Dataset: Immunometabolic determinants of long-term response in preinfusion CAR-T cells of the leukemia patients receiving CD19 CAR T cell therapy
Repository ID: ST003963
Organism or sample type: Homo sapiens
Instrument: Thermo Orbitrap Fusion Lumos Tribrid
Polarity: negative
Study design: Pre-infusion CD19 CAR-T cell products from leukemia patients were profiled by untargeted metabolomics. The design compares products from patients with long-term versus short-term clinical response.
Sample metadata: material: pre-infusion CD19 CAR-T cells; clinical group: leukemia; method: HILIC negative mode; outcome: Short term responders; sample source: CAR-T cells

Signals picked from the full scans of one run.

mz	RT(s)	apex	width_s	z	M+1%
303.1096	363	7.1e4	8	-	-
224.0368	363	7.0e4	10	-	-
202.1054	363	5.9e4	11	-	-
202.0430	363	5.9e4	9	-	-
268.9631	363	5.1e4	10	-	-
245.9835	363	4.6e4	12	-	-
89.8136	363	4.1e4	9	-	-
123.0564	363	3.0e4	18	-	-
361.0222	363	2.9e4	7	-	-
290.9686	364	1.9e5	9	-	-
117.9287	364	1.6e5	27	-	-
116.0099	364	1.4e5	4	-	-
202.4731	364	1.0e5	4	-	-
202.1024	364	1.0e5	4	-	-
159.9392	364	9.6e4	21	-	-
323.0641	364	7.8e4	9	-	-
517.1454	364	7.5e4	7	-	-
100.9336	364	5.8e4	7	-	-
302.0547	364	5.6e4	14	-	-
298.9418	364	4.7e4	9	-	-
362.9954	364	4.6e4	8	-	-
227.9729	364	4.4e4	13	-	-
202.1119	364	4.2e4	6	-	-
309.1009	364	3.7e4	13	-	-
115.9207	364	3.4e4	8	-	-
268.1302	364	3.3e4	17	-	-
330.0846	364	3.2e4	9	-	-
186.9335	364	3.1e4	21	-	-
199.0226	364	3.0e4	14	-	-
352.1361	364	3.0e4	4	-	-
165.3668	364	2.9e4	7	-	-
220.9710	364	2.8e4	21	-	-
94.9806	364	2.4e5	17	-	-
165.0847	364	2.1e5	8	-	-
165.0195	364	1.6e5	15	-	-
165.0868	364	9.9e4	4	-	-
289.9922	364	9.5e4	12	-	-
156.9445	364	4.6e4	22	-	-
165.0910	364	4.4e4	5	-	-
302.9367	364	3.6e4	7	-	-
228.1602	364	3.1e4	34	-	-
364.9924	364	2.9e4	7	-	-
116.0254	365	2.2e5	224	-	-
272.8831	365	1.0e5	23	-	-
165.0808	366	2.4e5	3	-	-
329.0811	366	2.3e5	9	-	-
250.0524	366	1.8e5	11	-	-
116.0099	366	1.4e5	3	-	-
197.0934	366	3.2e4	36	-	-
217.0028	366	1.8e5	21	-	-
215.0325	366	1.4e5	13	-	-
234.9758	366	9.2e4	19	-	-
411.0844	366	7.3e4	8	-	-
89.0266	366	5.8e4	5	-	-
270.8983	366	4.0e4	20	-	-
295.9201	366	3.1e4	7	-	-
235.9535	367	3.0e5	19	-	-
165.0785	367	1.2e5	2	-	-
340.0419	367	4.0e4	9	-	-
133.0142	367	3.1e4	3	-	-
130.0873	367	2.2e5	7	-	-
202.0128	367	3.4e4	5	-	-
237.9508	367	3.3e4	19	-	-
112.9892	368	3.6e4	11	-	-
100.0040	368	2.0e5	301	-	-
91.0301	368	1.4e5	10	-	-
217.0294	368	4.3e4	13	-	-
291.9887	368	3.8e4	18	-	-
236.9711	368	3.2e4	15	-	-
312.9197	368	3.1e4	14	-	-
126.0310	368	2.9e4	79	-	-
313.9309	369	1.8e5	18	-	-
116.0099	369	1.3e5	5	-	-
96.9762	369	9.6e4	22	-	-
156.9977	369	6.8e4	19	-	-
346.8787	369	5.0e4	19	-	-
105.0192	369	4.8e4	5	-	-
222.9921	369	3.2e4	7	-	-
130.0874	369	2.4e5	16	-	-
103.0037	369	2.1e5	12	-	-
104.0100	369	5.0e4	11	-	-
299.0062	369	3.2e4	10	-	-
131.0350	370	2.8e5	11	-	-
202.0508	370	5.8e4	5	-	-
257.9604	370	4.1e4	9	-	-
286.9507	370	4.0e4	13	-	-
116.0254	370	2.2e5	9	-	-
165.1483	370	2.2e5	11	1	9
202.0581	370	1.6e5	3	-	-
233.9241	370	1.4e5	25	1	11
247.1514	370	7.4e4	7	-	-
201.0258	370	3.2e4	20	-	-
133.0519	370	3.1e4	12	-	-
154.9474	371	2.3e5	17	-	-
310.9021	371	1.2e5	11	-	-
234.9214	371	9.7e4	14	-	-
173.9574	371	8.9e4	17	-	-
174.9546	371	7.1e4	16	-	-
290.8833	371	4.7e4	9	-	-
230.9162	371	4.2e4	12	-	-
223.1067	371	3.6e4	11	-	-
372.8864	371	3.4e4	9	-	-
282.0842	371	1.5e5	13	1	11
292.9458	371	1.0e5	21	-	-
374.8946	371	7.7e4	9	-	-
315.9276	371	5.7e4	10	-	-
434.8612	371	4.0e4	8	-	-
316.9260	371	3.5e4	9	-	-
87.0088	372	3.0e5	20	-	-
292.8914	372	2.3e5	12	-	-
187.0977	372	7.8e4	25	-	-
396.9309	372	5.8e4	9	-	-
334.9018	372	3.7e4	8	-	-
294.8882	372	3.7e4	21	-	-
178.9837	372	3.4e4	9	-	-
364.0877	372	3.3e4	8	-	-
316.9813	372	3.2e4	11	-	-
278.0004	372	8.0e4	17	-	-
293.8909	372	5.5e4	11	-	-
197.9940	372	3.3e4	9	-	-
360.9460	372	3.3e4	8	-	-
75.0106	373	3.5e4	13	-	-
330.9559	373	2.8e4	11	-	-
111.0200	374	2.9e5	138	-	-
101.0244	374	1.9e5	6	-	-
118.9695	374	9.6e4	14	-	-
94.0298	374	5.1e4	119	-	-
196.9946	374	3.0e5	11	-	-
115.0400	374	2.7e5	4	-	-
254.9609	374	2.6e5	10	-	-
143.9914	374	1.1e5	11	-	-
141.0233	374	7.1e4	12	-	-
338.9640	374	6.2e4	9	-	-
157.0118	374	5.7e4	5	-	-
116.9725	375	2.9e5	17	-	-
256.9609	375	2.7e5	10	-	-
314.9282	375	2.5e5	9	-	-
305.0231	375	2.1e5	7	1	10
236.9527	375	1.5e5	7	-	-
336.9099	375	1.1e5	9	-	-
141.0219	375	1.1e5	10	-	-
358.9461	375	1.1e5	6	-	-
334.9385	375	8.6e4	9	1	26
370.8687	375	7.6e4	9	1	29
232.9791	375	7.2e4	14	-	-
358.8917	375	5.9e4	7	-	-
278.9974	375	5.9e4	10	-	-
197.9636	375	5.1e4	8	-	-
414.8872	375	4.6e4	9	-	-
159.9864	375	3.9e4	4	-	-
194.9398	375	3.9e4	9	-	-
362.9816	375	3.8e4	5	-	-
469.0291	375	3.5e4	4	-	-
212.0901	375	3.3e4	9	-	-
440.9492	375	3.3e4	6	-	-
258.9577	375	3.2e4	9	-	-
396.8766	375	3.2e4	8	-	-
418.9674	375	2.9e4	6	-	-
132.9674	375	2.9e4	4	-	-
223.0199	375	2.8e5	8	1	7
387.0262	375	1.2e5	5	-	-
276.9428	375	1.1e5	9	-	-
336.9642	375	8.3e4	9	-	-
328.9589	375	7.6e4	9	-	-
418.9131	375	6.7e4	8	-	-
254.9065	375	5.5e4	9	-	-
170.0070	375	4.2e4	6	-	-
76.0121	375	3.4e4	65	-	-
280.9786	375	3.2e4	8	-	-
311.9016	375	3.2e4	11	-	-
500.9152	375	3.1e4	5	-	-
176.9293	375	2.8e4	5	-	-
202.0612	376	1.4e5	5	-	-
141.0198	376	7.8e4	6	-	-
307.0324	376	2.3e5	2	-	-
91.0302	376	1.2e5	5	-	-
338.9737	376	9.8e4	2	-	-
116.0099	376	9.2e4	4	-	-
200.9855	377	2.4e5	3	-	-
143.0264	377	1.8e5	5	-	-
391.0452	377	1.3e5	2	-	-
202.9818	377	8.7e4	3	-	-
285.9625	377	6.1e4	3	-	-
241.0034	377	6.1e4	3	-	-
258.9436	377	5.3e4	3	-	-
424.9598	377	5.0e4	2	-	-
260.9404	377	3.6e4	2	-	-
179.0032	377	2.9e5	6	-	-
475.0578	377	2.7e5	3	1	18
367.0007	377	2.5e5	3	-	-
325.0160	377	1.8e5	3	-	-
394.0197	377	1.7e5	3	-	-
533.0163	377	1.2e5	3	-	-
308.0357	377	1.1e5	3	-	-
431.0940	377	1.0e5	2	-	-
597.1103	377	9.9e4	2	-	-
181.0003	377	9.5e4	7	-	-
511.0343	377	9.4e4	3	-	-
372.0378	377	8.3e4	3	-	-
368.9980	377	6.8e4	5	-	-
295.0097	377	6.7e4	3	-	-
560.0358	377	5.5e4	3	-	-
538.0539	377	5.4e4	2	-	-
303.0342	377	5.2e4	3	-	-
641.0736	377	4.6e4	3	-	-
426.9566	377	4.1e4	2	-	-
535.0135	377	3.4e4	3	-	-
260.9620	377	2.8e4	3	-	-
127.0513	377	2.8e4	13	-	-
220.9697	378	2.3e5	5	-	-
323.0368	378	1.5e5	3	-	-
619.0921	378	1.2e5	2	-	-
118.0257	378	1.0e5	3	-	-
228.0042	378	9.9e4	4	-	-
134.8948	378	9.1e4	6	-	-
281.0521	378	8.2e4	3	-	-
286.0539	378	6.2e4	4	-	-
350.0558	378	6.1e4	3	-	-
325.0337	378	4.8e4	3	-	-
263.0658	378	3.8e4	3	-	-
469.0494	378	3.7e4	2	-	-
205.0155	378	3.1e4	3	-	-
264.0718	378	1.9e5	5	-	-
120.7074	378	4.5e4	6	-	-
671.1016	378	4.2e4	4	-	-
541.0606	378	3.7e4	4	-	-
372.0071	378	3.2e4	6	-	-
202.0994	379	1.5e5	8	-	-
338.0644	379	8.0e4	5	-	-
355.0425	379	7.6e4	4	-	-
261.0529	379	7.6e4	5	-	-
649.1190	379	6.5e4	4	-	-
461.1207	379	5.1e4	3	-	-
333.0607	379	5.0e4	4	-	-
75.0421	379	4.6e4	6	-	-
399.0245	379	4.2e4	5	-	-
293.0031	379	3.0e4	8	-	-
505.0844	380	2.3e5	5	-	-
76.0484	380	1.8e5	5	-	-
397.0270	380	1.2e5	6	-	-
316.0822	380	1.1e5	4	-	-
201.6821	380	8.9e4	6	-	-
294.1005	380	8.9e4	5	-	-
424.0464	380	8.7e4	5	-	-
563.0428	380	6.4e4	5	-	-
627.1369	380	5.4e4	4	-	-
402.0643	380	4.7e4	2	-	-
701.1274	380	4.3e4	4	-	-
439.1381	380	4.0e4	3	-	-
482.0981	380	3.4e4	4	-	-
175.0571	380	3.1e4	5	-	-
657.1629	380	3.1e4	3	-	-
161.0456	380	1.9e5	6	-	-
202.0561	380	1.7e5	8	-	-
105.0744	380	1.5e5	4	-	-
87.0637	380	1.2e5	4	-	-
258.0304	380	1.1e5	6	-	-
250.9961	380	1.1e5	4	-	-
229.0480	380	1.1e5	4	-	-
133.0603	380	8.1e4	5	-	-
151.3261	380	8.0e4	4	-	-
679.1450	380	7.5e4	4	-	-
202.0371	380	6.7e4	10	-	-
257.0194	380	6.2e4	6	-	-
202.0427	381	1.1e5	5	-	-
201.0710	381	9.4e4	9	-	-
233.0085	381	7.8e4	8	-	-
293.0114	381	4.0e4	5	-	-
85.0481	381	4.0e4	3	-	-
202.0612	381	2.9e5	7	-	-
535.1106	381	2.5e5	4	-	-
330.1110	381	1.6e5	5	1	18
209.0291	381	1.6e5	5	-	-
346.1093	381	1.5e5	4	-	-
202.4739	381	1.4e5	6	3	54
202.1024	381	1.1e5	7	-	-
324.1275	381	7.3e4	3	-	-
178.2930	381	6.8e4	6	-	-
201.3520	381	6.6e4	7	-	-
593.0691	381	6.1e4	4	-	-
211.0260	381	5.6e4	5	-	-
548.1354	381	4.6e4	4	-	-
512.1242	381	4.4e4	3	-	-
150.8175	381	4.2e4	3	-	-
232.0379	381	4.1e4	6	-	-
341.0733	381	3.8e4	4	-	-
189.0264	381	3.8e4	5	-	-
262.0643	381	3.3e4	3	-	-
534.1077	381	3.0e4	3	-	-
543.1551	382	2.9e5	3	-	-
565.1372	382	2.8e5	3	-	-
121.0521	382	2.2e5	7	-	-
218.0517	382	2.0e5	10	-	-
368.0913	382	1.9e5	5	-	-
202.0963	382	1.9e5	7	-	-
382.1191	382	1.9e5	6	-	-
360.1373	382	1.9e5	4	-	-
233.0738	382	1.6e5	5	-	-
368.1561	382	1.6e5	10	1	23
172.0494	382	1.5e5	6	-	-
333.1499	382	1.2e5	4	-	-
320.0302	382	1.0e5	5	-	-
236.0483	382	1.0e5	6	-	-
163.0612	382	9.7e4	7	-	-
355.1318	382	9.2e4	3	-	-
201.6866	382	7.5e4	16	-	-
202.1056	382	7.4e4	6	-	-
709.1711	382	7.1e4	3	-	-
731.1539	382	6.6e4	3	-	-
385.0685	382	6.4e4	5	-	-
371.0998	382	5.0e4	3	-	-
219.0517	382	4.7e4	6	-	-
89.8136	382	4.3e4	5	-	-
284.0459	382	4.3e4	3	-	-
289.9925	382	3.9e4	12	-	-
564.1343	382	3.6e4	3	-	-
429.0503	382	3.3e4	4	-	-
231.0113	383	2.3e5	7	-	-
427.0534	383	1.1e5	5	-	-
578.1622	383	6.0e4	4	-	-
352.0929	383	5.4e4	9	-	-
136.9912	383	4.0e4	11	-	-
129.0558	383	2.0e5	8	-	-
100.0040	383	1.9e5	5	-	-
451.0978	383	1.1e5	4	-	-
421.0715	383	9.6e4	4	-	-
242.1762	383	3.1e4	11	-	-
337.0588	384	2.7e5	6	-	-
313.0145	384	4.2e4	6	-	-
503.0746	384	4.0e4	3	-	-
202.0309	384	3.4e4	4	-	-
226.0327	384	3.0e4	4	-	-
91.0301	384	1.2e5	5	-	-
307.0324	384	1.2e5	7	-	-
419.0623	384	1.0e5	4	-	-
202.0486	384	9.2e4	3	-	-
295.0645	384	8.8e4	5	-	-
113.9890	384	5.3e4	51	-	-
389.0355	384	4.9e4	5	-	-
254.0522	384	4.1e4	5	-	-
428.9667	384	3.5e4	5	-	-
202.1231	384	3.1e4	5	-	-
215.0923	384	3.1e4	11	-	-
268.9011	384	2.9e4	6	-	-
115.0400	385	2.4e5	5	1	9
129.0557	385	2.1e5	3	-	-
194.9889	385	6.8e4	10	-	-
390.9817	385	3.7e4	5	-	-
450.9488	385	3.4e4	5	-	-
247.0776	385	3.2e4	6	-	-
144.9919	385	3.1e4	14	-	-
305.0230	385	3.0e5	6	1	11
127.0013	385	1.3e5	10	-	-
358.9460	385	7.8e4	6	-	-
370.8686	385	5.6e4	7	-	-
464.1222	385	3.9e4	5	-	-
440.9493	385	3.8e4	4	-	-
501.0650	385	3.7e4	4	-	-
418.9673	385	2.9e4	5	-	-
116.9725	386	2.4e5	5	-	-
387.0260	386	1.5e5	5	1	15
469.0293	386	4.8e4	5	-	-
244.0357	386	1.6e5	6	-	-
92.9280	386	1.5e5	2	-	-
94.9251	386	1.3e5	2	-	-
119.9470	386	1.1e5	6	-	-
173.0041	386	6.7e4	8	-	-
246.0328	386	5.9e4	8	-	-
252.9785	386	5.3e4	6	-	-
418.9129	386	4.6e4	5	-	-
112.9892	386	3.5e4	5	-	-
121.9441	386	3.4e4	6	-	-
293.8908	386	3.3e4	6	-	-
197.9635	386	3.2e4	5	-	-
130.9573	386	3.1e4	6	-	-
350.0833	387	8.0e4	6	-	-
292.9458	387	7.2e4	7	-	-
209.9338	387	5.3e4	7	-	-
267.0652	387	3.4e4	6	-	-
286.9118	387	2.1e5	6	-	-
210.9313	387	2.0e5	6	-	-
234.9215	387	7.7e4	6	-	-
336.9098	387	6.0e4	5	-	-
336.9642	387	5.4e4	5	-	-
396.9307	387	4.1e4	5	-	-
374.8943	387	3.9e4	5	-	-
338.9638	387	3.8e4	5	-	-
432.0864	387	3.8e4	5	-	-
358.8918	387	3.6e4	4	-	-
257.9604	387	3.2e4	6	-	-
286.9507	387	2.9e4	5	-	-
414.8873	387	2.9e4	4	-	-
256.9609	388	2.2e5	7	-	-
129.0558	388	2.0e5	16	-	-
254.9609	388	1.8e5	6	-	-
292.8914	388	1.6e5	6	-	-
235.9535	388	1.6e5	5	-	-
314.9279	388	1.5e5	6	-	-
250.9814	388	1.4e5	6	-	-
233.9241	388	1.0e5	7	-	-
